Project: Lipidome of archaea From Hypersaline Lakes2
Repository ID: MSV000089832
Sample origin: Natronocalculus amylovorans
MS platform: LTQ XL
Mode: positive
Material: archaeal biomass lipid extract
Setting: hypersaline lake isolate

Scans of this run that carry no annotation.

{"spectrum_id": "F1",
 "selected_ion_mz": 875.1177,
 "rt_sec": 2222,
 "mass": [216.9354,230.8772,248.9464,277.1846,290.9469,304.9443,322.9327,333.1394,567.0497,580.9606,582.1240,598.9202,600.0345,793.0454],
 "ab": [4.7,10.1,54.5,8.8,6.1,22.9,8.4,21.4,7.8,69.7,17.0,100.0,23.6,9.1]}

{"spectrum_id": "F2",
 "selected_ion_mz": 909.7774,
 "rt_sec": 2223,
 "mass": [617.1769,618.5569,636.4814,643.3891,650.2696,682.0894,822.1963,823.4410,890.2705,891.0734,891.9099,892.9193,894.2200,907.1196],
 "ab": [42.4,27.4,40.8,64.0,31.3,30.4,57.5,34.5,85.4,100.0,47.7,60.1,27.3,27.3]}

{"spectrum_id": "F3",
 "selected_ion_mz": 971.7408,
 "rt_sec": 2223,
 "mass": [248.9455,340.9427,614.4782,696.0400,697.0674,937.1152,938.2216,939.3137,940.3152,951.1509,952.4046,953.3356,954.2622,969.3130],
 "ab": [30.4,29.6,9.7,17.1,9.6,18.0,10.0,29.9,10.6,25.1,32.9,100.0,24.0,19.8]}

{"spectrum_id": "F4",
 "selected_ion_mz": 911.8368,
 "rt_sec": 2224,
 "mass": [340.9999,341.9373,362.8301,614.7557,618.5162,619.4290,636.8206,639.1207,892.4094,893.2581,894.1934,909.3226],
 "ab": [9.0,2.7,3.3,6.9,6.9,4.1,3.8,100.0,13.3,29.4,16.3,3.1]}

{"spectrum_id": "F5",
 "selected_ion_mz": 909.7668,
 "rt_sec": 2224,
 "mass": [340.8981,614.2411,617.2314,636.7847,664.8802,666.5978,869.4454,873.3625,890.8279,891.5811,892.6584,893.3396,907.3044,908.1177],
 "ab": [12.4,24.3,25.1,18.3,12.8,14.3,18.8,22.7,100.0,12.4,28.8,33.7,19.7,29.1]}

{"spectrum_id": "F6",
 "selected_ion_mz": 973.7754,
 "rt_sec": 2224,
 "mass": [248.8993,322.9119,340.9777,362.9634,614.0888,614.7447,615.8849,634.9899,680.7535,939.1475,953.3037,954.1909,954.8134,955.7354],
 "ab": [5.8,6.8,100.0,5.7,9.2,66.4,11.2,7.3,10.1,7.1,24.2,31.7,43.5,9.1]}

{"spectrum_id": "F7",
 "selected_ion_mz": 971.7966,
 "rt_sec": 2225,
 "mass": [248.9793,340.9629,614.6948,696.9761,937.2847,938.5784,939.3327,940.1809,951.2180,952.2332,953.2293,954.1339,955.0805,969.2213],
 "ab": [37.9,59.5,32.6,14.5,18.6,17.7,41.3,22.8,48.6,38.8,100.0,57.6,15.2,28.7]}

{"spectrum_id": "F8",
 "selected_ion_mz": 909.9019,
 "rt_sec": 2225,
 "mass": [602.9294,617.1537,635.8552,643.4322,691.9536,823.0250,824.0587,849.9938,889.5580,890.7998,891.5856,893.3355,899.9883,907.3423],
 "ab": [32.9,36.0,38.9,53.6,20.7,29.8,36.4,19.7,25.0,57.4,58.3,100.0,21.9,36.5]}

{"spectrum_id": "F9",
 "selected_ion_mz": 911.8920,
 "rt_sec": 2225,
 "mass": [340.8850,614.8533,615.9758,618.3095,619.1699,621.0117,637.0085,639.0670,892.4417,893.2309,894.1038,895.1747],
 "ab": [15.2,4.8,2.2,5.3,4.7,2.7,6.2,100.0,13.0,25.1,20.1,2.4]}

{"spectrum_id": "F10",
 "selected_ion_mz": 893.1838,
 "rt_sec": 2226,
 "mass": [230.8895,248.9135,581.0629,584.9755,598.9733,617.0567,861.2330,862.2855,875.1746,876.2448],
 "ab": [4.0,28.2,3.5,2.9,13.3,4.6,50.0,7.1,100.0,16.4]}

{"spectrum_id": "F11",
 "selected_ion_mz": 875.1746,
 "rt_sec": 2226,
 "mass": [230.9277,248.9479,276.9822,290.8591,304.9190,322.8742,333.1369,567.1834,581.1407,582.1846,599.0524,599.9712,792.8845,857.2986],
 "ab": [8.1,53.4,6.9,5.2,24.0,6.0,20.0,5.0,69.6,4.5,100.0,8.6,6.9,4.5]}

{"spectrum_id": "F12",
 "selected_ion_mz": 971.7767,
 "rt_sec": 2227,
 "mass": [248.9793,340.9030,614.7056,696.0761,697.0596,937.2646,938.6661,939.4586,940.3550,951.2051,952.1373,953.1418,954.2439,969.2043],
 "ab": [28.2,53.8,33.0,22.8,14.1,17.2,27.5,37.5,13.4,43.2,17.8,100.0,57.8,34.2]}

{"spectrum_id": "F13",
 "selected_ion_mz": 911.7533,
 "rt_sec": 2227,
 "mass": [340.9431,342.0872,362.9845,614.8598,615.5891,618.2908,619.1595,636.9749,639.0401,641.2335,892.1424,893.1387,894.1599,909.3953],
 "ab": [9.9,2.5,4.6,3.4,2.3,7.5,7.0,2.3,100.0,2.6,8.3,22.6,20.6,2.1]}

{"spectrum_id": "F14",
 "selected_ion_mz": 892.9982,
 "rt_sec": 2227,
 "mass": [230.9914,248.9219,305.0416,581.0994,585.1528,599.1413,617.0666,861.1933,862.1971,875.1931,876.0292],
 "ab": [3.5,24.7,2.1,3.4,2.7,13.1,6.1,46.9,5.6,100.0,9.4]}

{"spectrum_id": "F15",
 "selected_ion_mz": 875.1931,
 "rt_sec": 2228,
 "mass": [216.8426,230.8568,248.9435,305.0126,315.2874,322.9348,333.1694,567.1461,581.0938,598.9479,600.0202,763.1074,793.0799,857.3161],
 "ab": [4.4,8.1,42.6,16.9,4.1,6.4,17.3,7.5,62.7,100.0,4.9,4.4,6.5,6.1]}

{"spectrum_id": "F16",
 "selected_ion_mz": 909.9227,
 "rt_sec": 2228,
 "mass": [289.2532,340.9430,607.2487,616.2404,617.9592,635.6830,636.8631,643.2540,701.0019,889.8701,891.0495,891.8825,893.0998,907.9457],
 "ab": [19.7,18.3,41.2,28.5,33.3,39.4,29.7,22.3,22.5,42.4,97.5,99.1,100.0,32.0]}

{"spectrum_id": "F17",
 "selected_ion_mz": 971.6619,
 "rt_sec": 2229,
 "mass": [248.8347,340.9690,614.8055,696.1853,937.1636,938.3216,939.1985,940.3206,951.2200,952.2247,953.2515,954.2538,955.0602,969.2348],
 "ab": [44.8,52.7,14.2,14.7,21.7,16.1,40.7,34.9,40.9,36.7,100.0,75.0,11.0,23.6]}

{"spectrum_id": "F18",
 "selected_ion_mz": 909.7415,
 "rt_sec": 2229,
 "mass": [340.9203,363.0604,511.0181,606.3460,607.4279,617.2510,618.6356,787.2090,890.5322,891.4869,892.2214,893.2656,906.9129,908.2322],
 "ab": [14.9,14.5,14.9,22.3,24.1,28.9,20.0,25.0,100.0,14.1,16.2,28.0,32.8,20.7]}

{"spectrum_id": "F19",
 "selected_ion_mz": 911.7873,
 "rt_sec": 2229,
 "mass": [340.9016,363.0099,614.6157,618.1686,619.1368,619.9218,637.0377,639.0251,641.0958,881.1811,892.2314,893.0998,894.0258,894.9922],
 "ab": [10.5,2.6,6.4,5.7,2.4,2.5,3.6,100.0,2.3,2.4,12.9,21.6,16.9,2.4]}

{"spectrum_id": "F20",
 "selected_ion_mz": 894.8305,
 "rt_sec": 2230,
 "mass": [230.9322,248.9022,340.9092,580.9842,599.0040,600.0632,617.0606,619.0887,861.2422,862.1818,863.1953,875.1901,876.1658,877.1989],
 "ab": [4.9,32.8,6.9,3.4,11.7,4.2,4.8,4.6,48.4,23.2,6.1,100.0,48.7,12.8]}

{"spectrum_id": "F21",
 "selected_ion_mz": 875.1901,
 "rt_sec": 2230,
 "mass": [216.8910,230.8474,248.8835,277.1105,304.9044,322.8682,333.2584,567.1700,581.1097,582.0683,599.1221,600.0800,793.1981,857.1255],
 "ab": [4.3,9.1,58.2,7.6,23.3,7.7,19.5,7.3,68.3,17.9,100.0,20.4,4.9,5.2]}

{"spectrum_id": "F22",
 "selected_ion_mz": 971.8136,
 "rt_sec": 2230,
 "mass": [248.9116,340.9353,587.3927,612.9020,614.6370,696.0768,939.3024,940.3511,951.1307,952.3118,953.1843,954.2449,955.4072,969.3127],
 "ab": [33.2,52.6,16.7,14.4,35.8,13.4,34.2,18.8,25.2,41.2,100.0,47.3,11.5,25.0]}

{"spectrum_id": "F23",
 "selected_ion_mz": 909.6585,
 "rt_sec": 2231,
 "mass": [340.9611,607.5225,608.6062,616.9761,635.3004,637.0346,643.6225,786.1165,802.1848,852.1312,890.2779,890.9593,891.7049,907.3027],
 "ab": [8.8,12.5,8.9,20.2,10.2,8.6,8.8,9.7,9.3,11.9,34.5,100.0,30.0,14.5]}

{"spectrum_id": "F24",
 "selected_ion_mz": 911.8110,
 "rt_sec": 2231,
 "mass": [340.8176,362.8781,614.8419,618.1946,618.8526,619.6935,636.9791,639.2132,892.0280,893.0782,894.0957],
 "ab": [7.6,3.8,4.2,3.2,6.3,2.9,6.3,100.0,4.3,28.2,14.1]}

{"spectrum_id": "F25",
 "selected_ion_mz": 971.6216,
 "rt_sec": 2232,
 "mass": [248.9075,340.9051,587.4246,612.5316,696.0602,937.3774,938.3574,939.2329,940.2661,951.2593,952.6208,953.3377,954.3366,969.2081],
 "ab": [46.9,41.5,21.5,7.2,15.6,11.2,15.2,33.7,19.9,49.3,53.3,100.0,44.6,25.3]}

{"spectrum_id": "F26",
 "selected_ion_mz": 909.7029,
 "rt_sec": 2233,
 "mass": [362.9799,575.4604,617.1285,636.9169,822.8200,824.5573,825.2466,855.6221,874.9413,890.0483,890.9158,891.6999,893.6055,907.2597],
 "ab": [8.1,6.7,35.3,17.6,8.1,8.4,17.6,5.7,5.6,13.7,100.0,15.6,6.0,14.2]}

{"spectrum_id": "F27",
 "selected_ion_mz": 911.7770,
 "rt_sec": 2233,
 "mass": [340.9732,363.0311,614.6294,618.1917,618.9548,637.0952,639.1350,641.1629,891.9634,893.0358,894.2676],
 "ab": [10.1,2.8,5.2,2.6,7.4,4.8,100.0,3.1,3.9,27.1,8.3]}

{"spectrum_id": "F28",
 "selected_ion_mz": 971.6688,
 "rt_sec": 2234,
 "mass": [248.8796,340.9487,587.3268,612.7049,614.6154,695.9058,937.3442,939.2363,940.3076,951.2769,952.3665,953.1980,954.3328,969.2869],
 "ab": [30.8,56.2,23.4,34.3,17.2,15.6,28.8,21.2,18.1,44.1,42.3,100.0,34.5,36.5]}

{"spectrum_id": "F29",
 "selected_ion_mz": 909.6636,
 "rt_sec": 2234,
 "mass": [249.0924,341.0900,362.8753,567.5086,617.0883,637.0551,817.2765,824.3753,847.6288,886.5259,890.7242,892.1393,893.2549,907.3875],
 "ab": [2.3,9.3,7.7,2.8,13.1,27.9,2.4,2.3,2.2,3.0,100.0,9.7,5.9,13.4]}

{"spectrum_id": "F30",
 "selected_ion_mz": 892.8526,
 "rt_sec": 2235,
 "mass": [230.9746,248.9378,340.8683,581.1498,585.0187,599.0835,617.1200,618.9781,859.0940,861.1973,862.2161,873.1106,875.1678,876.2059],
 "ab": [3.2,27.5,2.6,3.9,2.4,14.1,11.7,2.2,2.3,49.9,3.3,5.2,100.0,7.7]}

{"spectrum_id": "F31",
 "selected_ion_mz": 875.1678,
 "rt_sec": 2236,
 "mass": [230.9022,248.9295,277.1908,290.9308,304.8518,322.8604,333.2114,567.1359,581.0976,599.0594,793.0381,855.2358,856.3477,857.3080],
 "ab": [8.5,50.3,8.6,4.4,15.8,6.6,16.7,6.9,60.7,100.0,8.2,6.3,5.1,6.4]}

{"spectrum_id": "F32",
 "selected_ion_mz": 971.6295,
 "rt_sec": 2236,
 "mass": [248.9395,340.8876,587.3836,612.7057,695.9684,937.2981,938.1671,939.1367,940.2729,951.3718,952.3958,953.2103,954.1648,969.2541],
 "ab": [37.8,64.4,21.0,43.4,11.7,21.7,11.9,43.4,13.1,34.1,40.9,100.0,51.6,22.1]}

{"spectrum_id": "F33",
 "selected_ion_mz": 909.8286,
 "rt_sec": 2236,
 "mass": [340.8472,362.8493,607.3400,616.5457,617.2963,632.1065,636.9495,642.7001,822.3188,873.3112,890.6475,891.5286,892.7346,907.0913],
 "ab": [17.5,32.8,12.9,25.2,24.4,9.2,83.7,8.9,10.0,10.7,100.0,45.6,18.0,16.2]}

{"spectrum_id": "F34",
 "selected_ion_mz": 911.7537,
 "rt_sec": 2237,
 "mass": [340.8564,362.9723,614.5947,618.0876,618.7829,637.0777,639.0222,641.2341,892.5212,893.2982,894.1439],
 "ab": [10.1,9.1,5.9,3.9,8.0,14.5,100.0,2.1,24.0,17.2,6.8]}

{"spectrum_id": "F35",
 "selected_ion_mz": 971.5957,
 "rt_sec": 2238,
 "mass": [249.0103,340.9507,587.3746,588.4656,612.5568,937.3057,938.6418,939.3041,940.3657,951.2407,952.3535,953.2451,954.3580,969.2961],
 "ab": [30.0,58.0,44.3,11.6,16.3,11.9,17.0,42.8,27.0,37.4,65.4,100.0,51.1,24.3]}

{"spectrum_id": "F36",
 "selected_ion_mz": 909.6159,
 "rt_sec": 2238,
 "mass": [340.8699,362.8231,609.0729,614.4540,616.9984,617.9370,636.3746,637.1198,862.4423,865.3190,890.4639,891.0906,891.8330,907.6403],
 "ab": [7.6,33.2,7.0,12.0,56.4,7.6,19.1,100.0,11.2,24.0,99.0,77.6,14.3,11.7]}

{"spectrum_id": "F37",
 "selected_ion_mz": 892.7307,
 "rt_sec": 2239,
 "mass": [230.9980,248.8878,340.8873,581.0068,585.0033,598.9901,617.0341,618.0756,619.0959,859.0804,861.2078,873.1080,874.4262,875.1713],
 "ab": [3.3,29.4,4.1,4.3,4.9,14.5,24.4,3.4,3.2,4.1,53.6,9.7,12.4,100.0]}

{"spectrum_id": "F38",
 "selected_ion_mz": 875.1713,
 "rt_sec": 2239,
 "mass": [230.9193,248.8824,277.1539,304.9489,322.8750,333.2286,567.0336,581.0165,598.9991,763.0972,793.1458,855.3404,856.1384,857.2020],
 "ab": [12.4,53.0,8.4,20.4,7.8,18.0,7.6,65.2,100.0,6.3,7.4,16.0,8.3,10.8]}

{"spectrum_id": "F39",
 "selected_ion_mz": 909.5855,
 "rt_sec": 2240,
 "mass": [340.9926,362.8899,614.9638,616.9766,618.0371,637.0634,654.2380,805.1740,824.1339,825.3943,889.9099,890.6721,891.5495,907.3147],
 "ab": [6.7,28.8,6.8,46.6,6.7,76.9,4.1,4.4,3.8,3.8,13.8,100.0,15.2,9.2]}

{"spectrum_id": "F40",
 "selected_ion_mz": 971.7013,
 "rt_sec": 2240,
 "mass": [248.9093,340.9738,587.2929,588.3243,612.6478,614.2766,937.2338,939.2491,940.1338,951.2344,952.3286,953.1419,954.3441,969.3221],
 "ab": [30.5,65.7,57.6,21.8,20.9,17.7,25.5,34.1,29.2,48.0,35.2,100.0,47.0,24.3]}

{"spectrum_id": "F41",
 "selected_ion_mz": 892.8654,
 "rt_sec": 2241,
 "mass": [230.9065,248.9828,340.9965,581.0201,598.9741,616.9417,618.0563,619.2016,859.1768,861.0955,873.2409,874.5535,875.1617,876.3179],
 "ab": [4.6,31.9,7.0,5.4,15.3,28.5,7.1,4.9,5.6,55.2,13.8,25.5,100.0,5.1]}

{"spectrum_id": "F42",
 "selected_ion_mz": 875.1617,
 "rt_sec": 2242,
 "mass": [230.9416,248.9286,277.2087,304.8735,322.8303,333.2224,567.1623,581.1020,599.0228,763.1380,793.1354,855.0698,856.2764,857.2320],
 "ab": [9.8,50.3,6.3,30.6,8.5,18.0,10.5,71.8,100.0,7.3,11.7,10.3,8.1,10.3]}

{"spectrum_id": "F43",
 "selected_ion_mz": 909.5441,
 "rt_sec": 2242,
 "mass": [340.9362,362.9456,607.2905,614.3400,614.9774,616.4472,617.1100,618.1511,636.9394,769.5616,889.6055,890.7189,891.8904,907.2847],
 "ab": [4.4,39.3,3.2,3.9,9.6,17.7,29.1,5.1,93.4,3.0,10.3,100.0,10.1,3.0]}

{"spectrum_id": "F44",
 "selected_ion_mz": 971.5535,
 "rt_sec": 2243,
 "mass": [248.8261,340.8212,587.3580,588.3911,612.6871,937.1059,938.0386,939.1951,940.2825,951.0645,952.2114,953.2458,954.2123,969.3968],
 "ab": [26.5,59.9,49.0,20.4,44.0,18.0,7.2,38.3,22.6,28.4,36.3,100.0,38.2,14.2]}

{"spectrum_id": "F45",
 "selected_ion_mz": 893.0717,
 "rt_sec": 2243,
 "mass": [230.9705,248.8561,340.9091,599.0699,617.0740,618.0682,618.9979,859.1182,861.2190,862.3000,873.1464,874.4675,875.2080,876.2731],
 "ab": [4.6,32.9,9.6,17.1,23.4,7.1,8.0,4.4,52.9,9.1,13.5,16.1,100.0,17.6]}

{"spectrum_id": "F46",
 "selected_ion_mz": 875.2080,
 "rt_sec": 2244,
 "mass": [231.0408,248.9038,290.9587,304.9088,322.8293,333.1982,567.2664,581.1133,581.9884,599.0605,600.1237,763.1752,855.1920,857.2079],
 "ab": [12.0,51.3,8.2,27.0,10.4,15.2,7.2,61.3,7.0,100.0,7.6,6.2,20.4,7.7]}

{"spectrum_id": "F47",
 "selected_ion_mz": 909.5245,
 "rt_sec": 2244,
 "mass": [340.9454,362.9387,523.4046,614.6308,617.0153,637.0104,889.5293,890.6959,891.8428,892.4995,906.7717,907.4932,909.5237],
 "ab": [6.7,40.1,2.1,5.0,33.1,99.5,9.1,100.0,2.2,3.5,2.1,4.8,4.2]}

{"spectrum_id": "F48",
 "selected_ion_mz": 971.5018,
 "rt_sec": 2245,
 "mass": [248.9767,340.8528,587.3965,588.4400,612.6288,680.2877,937.3062,939.1419,940.3379,951.2646,952.4122,953.2114,954.2392,969.3209],
 "ab": [25.6,63.7,46.8,14.2,26.4,10.1,11.5,34.5,18.2,41.3,53.1,100.0,39.9,22.3]}

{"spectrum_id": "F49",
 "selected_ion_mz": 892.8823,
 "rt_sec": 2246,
 "mass": [248.9089,340.8241,585.1132,599.0748,617.0593,618.0764,643.2462,859.1345,860.5766,861.2197,873.1315,874.4155,875.1744,876.2266],
 "ab": [34.4,9.4,5.1,19.4,41.7,14.2,5.5,5.3,7.2,50.3,19.7,18.2,100.0,8.9]}

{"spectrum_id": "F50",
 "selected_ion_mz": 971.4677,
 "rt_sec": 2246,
 "mass": [248.9222,340.9693,587.3721,588.4116,612.0643,612.7294,937.2466,939.2328,940.3769,951.2971,952.4850,953.1782,954.3669,969.2060],
 "ab": [30.3,96.4,81.2,35.6,16.1,54.7,21.5,36.7,21.1,51.2,80.0,100.0,56.5,25.4]}

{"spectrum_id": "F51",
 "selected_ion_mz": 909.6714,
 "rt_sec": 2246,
 "mass": [340.9194,362.9922,614.3731,617.0119,618.1728,637.0414,889.8920,890.7158,891.8159],
 "ab": [5.7,45.5,2.5,14.7,2.4,100.0,5.8,43.3,7.2]}

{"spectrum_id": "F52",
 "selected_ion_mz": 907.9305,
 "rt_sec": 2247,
 "mass": [340.8540,522.6354,607.2570,614.1950,615.0195,615.8520,616.8610,871.2538,887.2151,888.5060,889.5696,890.5854,905.2827,906.3188],
 "ab": [97.8,17.0,19.9,46.9,33.8,19.8,17.6,16.6,35.4,91.1,100.0,17.7,34.4,20.7]}

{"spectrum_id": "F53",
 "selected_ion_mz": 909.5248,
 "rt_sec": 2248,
 "mass": [270.9305,340.8837,345.0664,362.8860,615.9171,617.0224,637.0408,663.4834,890.1677,890.8184,892.0081],
 "ab": [2.7,8.4,2.1,56.2,3.5,23.1,100.0,2.1,18.9,47.3,6.4]}

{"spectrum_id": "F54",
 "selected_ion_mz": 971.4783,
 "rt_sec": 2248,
 "mass": [248.9352,322.9060,340.8946,587.4256,588.4062,612.7584,937.3151,939.0655,940.3074,951.2413,952.5850,953.3603,954.3666,969.0390],
 "ab": [26.1,7.7,100.0,56.6,23.8,58.6,17.9,44.8,21.4,44.4,89.8,59.0,27.8,14.1]}

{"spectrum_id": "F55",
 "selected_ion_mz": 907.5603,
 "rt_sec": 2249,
 "mass": [340.8784,342.0717,523.1218,607.1666,614.5368,615.4225,635.4133,805.2370,871.0591,887.2849,888.5269,889.2189,889.8986,905.3060],
 "ab": [100.0,16.8,15.3,28.6,71.7,29.0,14.0,13.5,13.1,55.2,74.1,49.6,41.4,20.2]}

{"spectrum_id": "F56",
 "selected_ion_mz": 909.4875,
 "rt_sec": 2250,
 "mass": [270.9778,340.9621,362.8427,614.8007,615.9760,616.8840,637.0896,873.2914,890.2171,890.8815,891.5331,892.1948],
 "ab": [2.2,6.8,40.7,3.2,3.1,18.2,100.0,2.0,21.0,33.1,8.1,3.4]}

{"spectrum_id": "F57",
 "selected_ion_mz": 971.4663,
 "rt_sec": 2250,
 "mass": [248.9691,340.9542,587.3629,588.3835,612.2469,612.8541,937.2808,939.2969,940.2435,951.1832,951.8881,952.5400,953.2482,954.2222],
 "ab": [17.1,100.0,94.2,25.8,20.1,41.4,16.8,30.3,16.3,32.2,17.3,51.4,78.0,35.4]}

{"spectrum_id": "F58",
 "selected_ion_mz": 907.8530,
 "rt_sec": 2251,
 "mass": [249.0269,340.9259,341.8538,406.1904,523.2302,614.5244,615.3954,616.3087,634.3135,887.2679,888.6226,889.5612,890.4309,905.5164],
 "ab": [7.2,100.0,9.4,5.9,7.8,52.7,33.0,6.3,6.8,18.5,67.4,52.1,6.8,12.6]}

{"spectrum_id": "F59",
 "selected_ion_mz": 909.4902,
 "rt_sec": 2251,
 "mass": [340.8694,362.9611,614.6469,615.6865,617.0355,618.0261,637.1585,889.0609,890.1535,890.7608,892.2492],
 "ab": [8.5,45.3,3.9,3.5,24.7,3.8,100.0,2.5,7.1,52.1,4.5]}

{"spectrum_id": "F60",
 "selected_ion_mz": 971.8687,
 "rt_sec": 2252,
 "mass": [249.0226,322.7621,340.9339,587.2831,588.4323,612.8155,613.6576,680.5337,939.1054,940.4698,951.2443,952.2258,953.1545,954.2325],
 "ab": [21.7,8.5,100.0,59.0,20.1,35.4,12.5,9.3,22.7,13.0,22.0,36.2,80.7,39.0]}
